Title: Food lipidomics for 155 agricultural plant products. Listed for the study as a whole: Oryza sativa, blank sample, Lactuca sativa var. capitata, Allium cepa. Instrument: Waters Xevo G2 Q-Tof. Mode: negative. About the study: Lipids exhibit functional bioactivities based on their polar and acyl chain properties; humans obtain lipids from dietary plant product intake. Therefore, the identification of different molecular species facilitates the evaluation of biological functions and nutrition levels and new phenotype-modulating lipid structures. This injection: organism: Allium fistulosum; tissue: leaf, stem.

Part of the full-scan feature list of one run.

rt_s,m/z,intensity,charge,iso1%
309,688.5685,4.5e2,-,-
309,972.5359,3.6e2,-,-
310,812.5690,4.2e2,-,-
310,963.4826,3.7e2,-,-
310,715.5852,3.3e2,-,-
310,1011.5658,2.3e2,-,-
311,652.5898,7.5e2,-,-
311,1073.3840,6.4e2,-,-
311,699.6004,6.0e2,-,-
311,979.5446,5.2e2,-,-
311,962.5378,5.2e2,-,-
311,1000.5920,3.9e2,-,-
312,992.5266,6.3e2,-,-
312,134.8942,4.3e2,-,-
313,1003.5534,8.0e2,-,-
313,221.8400,6.8e2,-,-
313,1080.4219,6.0e2,-,-
313,1038.4659,4.8e2,-,-
313,255.8241,4.0e2,-,-
313,973.5361,3.9e2,-,-
313,1074.3694,2.9e2,-,-
313,968.5406,2.8e2,-,-
313,982.5373,7.0e2,1,52
313,992.5478,6.5e2,-,-
313,1032.5512,4.2e2,1,51
313,1010.4805,3.6e2,-,-
313,153.8701,3.5e2,-,-
315,1019.5740,2.9e2,-,-
316,1004.5658,7.5e2,-,-
316,1009.4923,6.7e2,-,-
316,980.5340,5.1e2,-,-
316,1037.4450,5.1e2,-,-
316,999.5695,4.5e2,-,-
316,967.5326,4.2e2,-,-
316,962.5565,4.0e2,-,-
316,803.6222,3.6e2,-,-
316,1015.5578,3.3e2,-,-
316,1111.5062,2.9e2,-,-
316,985.5421,2.6e2,-,-
316,1070.3789,2.6e2,-,-
316,1001.5492,2.3e2,-,-
316,1020.5583,2.2e2,-,-
317,905.6617,7.7e2,-,-
317,991.4864,6.8e2,-,-
317,1022.5475,4.9e2,-,-
317,1000.5598,3.4e2,-,-
317,1217.4927,2.8e2,-,-
317,528.4754,7.4e2,-,-
317,1003.6484,5.6e2,-,-
317,221.8455,5.1e2,-,-
317,769.5758,5.0e2,1,61
318,1017.5551,3.6e2,-,-
320,784.5775,3.3e2,-,-
320,872.6195,3.1e2,-,-
320,693.4550,2.7e2,-,-
320,965.5241,1.8e2,-,-
321,1242.8147,2.2e2,-,-
322,692.5690,7.8e2,-,-
322,705.2900,7.7e2,-,-
322,582.4630,6.9e2,-,-
322,545.4578,6.4e2,-,-
322,703.2983,5.5e2,-,-
323,701.6086,7.2e2,-,-
323,1194.8027,2.9e2,-,-
323,182.8387,2.1e2,-,-
323,485.2811,1.9e2,-,-
323,654.5967,6.5e2,-,-
323,695.4531,5.2e2,-,-
323,670.4530,3.8e2,-,-
323,760.6306,2.9e2,-,-
324,816.6479,5.0e2,-,-
324,826.5508,6.3e2,-,-
324,600.4895,4.9e2,-,-
325,669.4472,7.5e2,-,-
325,729.6018,5.3e2,-,-
325,858.6224,4.8e2,-,-
325,599.4626,4.6e2,-,-
325,842.5861,4.6e2,1,75
325,872.6692,4.0e2,-,-
325,856.5981,3.9e2,1,81
325,761.6239,3.7e2,-,-
325,637.5958,3.7e2,-,-
325,712.6124,7.4e2,1,62
325,702.5818,5.7e2,-,-
325,825.6618,5.2e2,-,-
325,818.6480,4.2e2,-,-
325,675.5667,3.3e2,-,-
325,125.0363,1.9e2,-,-
325,134.8932,1.8e2,-,-
326,636.5914,5.0e2,-,-
326,887.6488,4.8e2,-,-
326,632.5188,2.0e2,-,-
326,922.6192,5.8e2,-,-
326,561.4517,5.6e2,-,-
326,134.0361,2.1e2,-,-
326,659.5330,1.8e2,-,-
327,974.7212,5.6e2,-,-
327,824.6569,4.2e2,-,-
327,697.4857,3.8e2,-,-
328,783.5914,7.3e2,1,61
328,856.6080,4.8e2,-,-
328,219.8448,4.8e2,-,-
328,142.8829,3.1e2,-,-
329,1143.0564,7.6e2,-,-
329,144.9270,1.9e2,-,-
330,996.5661,4.0e2,-,-
330,903.7024,3.5e2,-,-
330,898.5607,3.0e2,-,-
331,1465.0541,6.6e2,1,36
331,824.6145,6.1e2,-,-
331,489.4332,4.4e2,-,-
331,919.6811,3.8e2,-,-
332,951.5294,7.0e2,-,-
332,987.5624,4.6e2,-,-
332,988.5439,3.5e2,-,-
333,975.5584,6.4e2,-,-
333,1005.7202,5.7e2,-,-
333,1005.5381,4.5e2,-,-
333,978.5479,3.5e2,-,-
333,980.5561,2.5e2,-,-
334,199.8057,4.4e2,-,-
334,942.5242,3.9e2,-,-
334,982.5412,2.6e2,-,-
334,952.5327,7.3e2,-,-
334,691.4339,5.6e2,1,32
334,221.8410,2.7e2,-,-
334,1006.5100,2.5e2,-,-
334,858.6208,2.0e2,-,-
334,1003.5662,1.8e2,-,-
335,800.6021,7.9e2,-,-
335,622.5562,7.2e2,-,-
335,159.9738,3.2e2,-,-
335,950.7079,2.1e2,-,-
336,532.4430,6.9e2,-,-
336,844.6253,5.4e2,-,-
336,1053.4938,5.0e2,1,103
336,669.4561,7.1e2,-,-
336,845.6011,4.5e2,-,-
336,320.7137,2.5e2,-,-
337,695.4676,5.2e2,-,-
337,1052.5020,4.6e2,-,-
337,722.6314,3.9e2,-,-
337,668.6209,2.8e2,-,-
337,106.0380,2.3e2,-,-
337,817.5946,1.9e2,-,-
337,134.0327,2.2e2,-,-
337,926.6876,2.2e2,-,-
337,736.5757,4.5e2,-,-
337,654.5734,4.3e2,-,-
337,221.8392,2.8e2,-,-
337,887.6447,2.6e2,-,-
337,1219.8046,2.2e2,-,-
337,144.8806,4.3e2,-,-
338,899.6217,3.4e2,-,-
338,616.5342,3.3e2,-,-
338,182.8373,2.7e2,-,-
338,847.5748,2.5e2,-,-
338,1031.7256,1.9e2,-,-
338,830.6625,8.1e2,1,48
338,781.6075,3.1e2,-,-
338,1006.7142,2.0e2,-,-
338,715.6157,5.1e2,-,-
338,854.6636,6.0e2,-,-
338,857.6393,5.9e2,-,-
338,886.6427,4.9e2,-,-
339,898.6354,6.1e2,-,-
339,693.4501,5.1e2,-,-
339,686.5854,7.7e2,1,56
339,713.6008,6.4e2,-,-
339,531.4341,6.1e2,-,-
339,766.6222,5.5e2,-,-
339,698.6281,2.8e2,-,-
339,780.5768,2.7e2,-,-
339,695.4561,4.4e2,-,-
339,720.6095,3.3e2,-,-
339,802.5764,2.1e2,-,-
339,137.0359,2.1e2,-,-
340,671.4598,4.8e2,-,-
340,219.8498,4.7e2,-,-
340,740.6465,3.2e2,-,-
340,952.4955,2.6e2,-,-
340,781.6334,2.4e2,-,-
340,764.6520,7.2e2,1,59
340,1029.7128,6.5e2,-,-
340,810.6011,5.6e2,-,-
340,788.6397,3.8e2,-,-
340,1030.7307,3.4e2,-,-
340,811.5896,3.0e2,-,-
341,884.6649,5.3e2,-,-
341,898.6497,4.7e2,1,47
341,800.5575,4.4e2,-,-
341,819.5128,2.7e2,-,-
341,765.6340,7.6e2,1,53
341,584.4751,7.5e2,-,-
341,1076.6825,3.6e2,-,-
341,322.7114,2.6e2,-,-
342,886.6515,7.0e2,-,-
342,827.6224,3.7e2,-,-
342,588.4869,3.5e2,-,-
342,187.9438,2.6e2,-,-
342,1031.7326,2.2e2,-,-
342,124.0524,2.0e2,-,-
342,685.4789,1.8e2,-,-
342,219.8462,3.5e2,-,-
342,770.6414,2.8e2,-,-
342,940.5178,2.2e2,-,-
342,1074.7055,4.7e2,-,-
343,745.6234,4.4e2,-,-
343,697.4799,1.9e2,-,-
343,843.6150,6.1e2,1,51
343,127.0533,3.3e2,-,-
343,322.7168,7.2e2,-,-
343,670.4491,3.5e2,-,-
343,142.8827,2.2e2,-,-
344,970.6598,4.4e2,-,-
344,159.9722,3.4e2,-,-
344,1075.7065,3.2e2,-,-
344,954.7437,1.9e2,-,-
344,1076.6432,1.8e2,-,-
344,691.4288,2.7e2,-,-
344,101.9353,2.0e2,-,-
344,883.6388,2.0e2,-,-
345,197.8079,6.7e2,-,-
345,939.5285,5.8e2,-,-
345,670.4574,4.5e2,-,-
345,769.6364,4.1e2,-,-
345,780.6038,2.5e2,-,-
345,966.7421,2.4e2,-,-
345,896.5735,2.2e2,-,-
345,825.6201,6.1e2,-,-
345,919.7159,1.8e2,-,-
345,799.6133,7.4e2,-,-
345,969.6741,6.5e2,-,-
345,1032.7115,6.0e2,-,-
346,124.0524,3.9e2,-,-
346,861.6221,3.4e2,-,-
346,985.6974,3.2e2,-,-
346,895.5691,3.2e2,-,-
346,1102.6598,2.9e2,-,-
346,106.0406,2.5e2,-,-
346,632.5494,4.3e2,-,-
346,137.0058,3.4e2,-,-
346,693.4425,2.4e2,-,-
346,123.0552,4.1e2,-,-
346,981.7064,4.0e2,-,-
347,956.7245,2.4e2,-,-
347,909.6727,7.2e2,-,-
347,910.5921,5.6e2,-,-
347,142.8849,2.9e2,-,-
347,485.2864,2.3e2,-,-
347,856.6308,2.3e2,-,-
347,881.6268,4.0e2,-,-
347,1193.7070,3.2e2,-,-
347,802.5631,2.9e2,-,-
347,953.5284,2.3e2,-,-
347,1074.7329,6.0e2,-,-
347,859.6193,4.3e2,-,-
347,137.0106,2.4e2,-,-
347,911.5789,2.4e2,-,-
347,107.0230,2.3e2,-,-
348,571.4783,6.9e2,-,-
348,886.6779,2.6e2,-,-
348,859.6369,4.6e2,-,-
348,221.8409,3.5e2,-,-
348,695.4576,3.4e2,-,-
348,123.0584,2.3e2,-,-
348,938.5448,6.7e2,-,-
348,592.4833,2.6e2,-,-
349,871.6300,6.3e2,-,-
349,1193.7241,5.9e2,1,48
349,1072.6981,4.5e2,-,-
349,616.5268,1.9e2,-,-
349,200.8553,1.8e2,-,-
349,938.5260,4.3e2,-,-
349,144.8827,3.6e2,-,-
349,1133.6789,3.9e2,-,-
349,546.4614,3.2e2,-,-
350,1131.7057,8.2e2,1,80
350,320.7188,4.9e2,-,-
350,485.2751,3.7e2,-,-
350,695.5366,3.4e2,-,-
350,1098.7359,2.4e2,-,-
350,1105.6949,2.2e2,-,-
350,148.0479,1.8e2,-,-
350,1097.7478,5.2e2,-,-
350,696.5491,3.0e2,-,-
350,142.8805,2.7e2,-,-
350,195.8130,4.4e2,-,-
350,101.9348,3.2e2,-,-
350,716.6135,3.2e2,-,-
350,833.6543,2.5e2,-,-
350,822.6200,2.5e2,-,-
351,691.4336,4.5e2,-,-
351,850.6179,3.4e2,-,-
351,800.5977,3.0e2,-,-
351,847.6191,7.4e2,-,-
351,952.5175,5.4e2,-,-
351,715.6270,4.9e2,1,47
351,772.6454,3.9e2,-,-
351,849.6235,3.9e2,-,-
351,951.5258,3.5e2,-,-
351,768.6443,2.3e2,-,-
351,670.4601,3.8e2,-,-
351,672.4765,3.2e2,-,-
351,796.6213,3.0e2,-,-
351,695.4662,2.5e2,-,-
352,874.6483,2.3e2,-,-
353,697.4764,2.7e2,-,-
353,1033.7438,2.6e2,-,-
353,848.6135,7.4e2,-,-
353,768.6605,4.7e2,-,-
353,199.8052,4.4e2,-,-
353,833.6308,4.2e2,-,-
353,724.6365,4.1e2,-,-
353,990.7532,4.0e2,-,-
353,953.7455,3.4e2,-,-
353,901.6768,2.8e2,-,-
353,754.6554,2.2e2,-,-
353,771.6471,2.1e2,-,-
353,784.5638,2.0e2,-,-
353,737.6489,2.0e2,-,-
353,821.6147,1.9e2,-,-
354,781.6088,5.2e2,-,-
354,684.6258,4.0e2,-,-
354,123.0561,2.3e2,-,-
354,748.6500,7.6e2,-,-
354,703.6000,7.3e2,-,-
354,750.6425,3.2e2,-,-
355,740.6404,7.9e2,1,74
355,899.7017,4.1e2,-,-
355,527.4467,4.1e2,-,-
356,952.7367,7.2e2,-,-
356,802.5651,4.2e2,-,-
356,136.0485,3.7e2,-,-
356,320.7217,3.2e2,-,-
357,886.6658,6.8e2,-,-
357,695.4527,6.4e2,-,-
357,898.6899,4.3e2,-,-
357,134.8935,3.9e2,-,-
357,732.6058,3.4e2,-,-
357,665.5109,3.2e2,-,-
357,627.5048,2.9e2,-,-
357,670.4541,2.3e2,-,-
357,127.0475,2.2e2,-,-
358,900.6528,6.7e2,-,-
359,322.7169,3.7e2,-,-
360,871.6300,4.3e2,-,-
361,197.8089,7.1e2,-,-
361,693.4436,3.9e2,-,-
361,691.4387,3.6e2,-,-
365,669.4522,6.0e2,-,-
365,195.8113,5.5e2,-,-
365,937.5435,5.4e2,-,-
365,1010.7572,4.0e2,-,-
366,829.6376,6.1e2,-,-
366,1071.7409,4.0e2,-,-
366,1072.7271,2.5e2,-,-
366,825.6462,2.5e2,-,-
366,641.5105,2.2e2,-,-
367,750.6740,5.8e2,-,-
367,856.6259,4.6e2,-,-
368,751.6665,5.9e2,-,-
368,1073.7219,3.9e2,-,-
368,872.6529,3.0e2,-,-
369,671.4659,5.2e2,-,-
369,672.4506,3.2e2,-,-
369,142.8861,3.1e2,-,-
369,873.6869,4.2e2,-,-
369,776.6013,2.2e2,-,-
370,871.6580,7.7e2,-,-
370,902.6736,5.0e2,-,-
370,617.5087,4.8e2,-,-
370,741.6327,3.5e2,-,-
370,137.0085,3.5e2,-,-
370,570.5234,2.9e2,-,-
370,1224.8605,2.8e2,-,-
370,898.6849,2.0e2,-,-
370,852.6433,7.6e2,1,50
370,615.4965,7.1e2,-,-
370,877.6670,5.4e2,-,-
370,106.0394,4.5e2,-,-
370,911.6251,3.8e2,-,-
370,174.9552,2.2e2,-,-
371,1223.8317,3.6e2,1,76
371,219.8484,1.9e2,-,-
371,794.6864,1.8e2,-,-
372,870.6257,6.0e2,-,-
372,806.6098,5.0e2,-,-
372,691.4323,4.7e2,-,-
372,714.6104,3.6e2,-,-
372,221.8396,2.7e2,-,-
372,124.0532,2.3e2,-,-
373,697.4806,4.8e2,-,-
373,802.5781,3.6e2,-,-
373,142.8844,3.1e2,-,-
373,124.0474,2.4e2,-,-
374,160.8419,3.0e2,-,-
374,914.6815,6.3e2,-,-
374,199.8049,4.2e2,-,-
374,935.7192,2.0e2,-,-
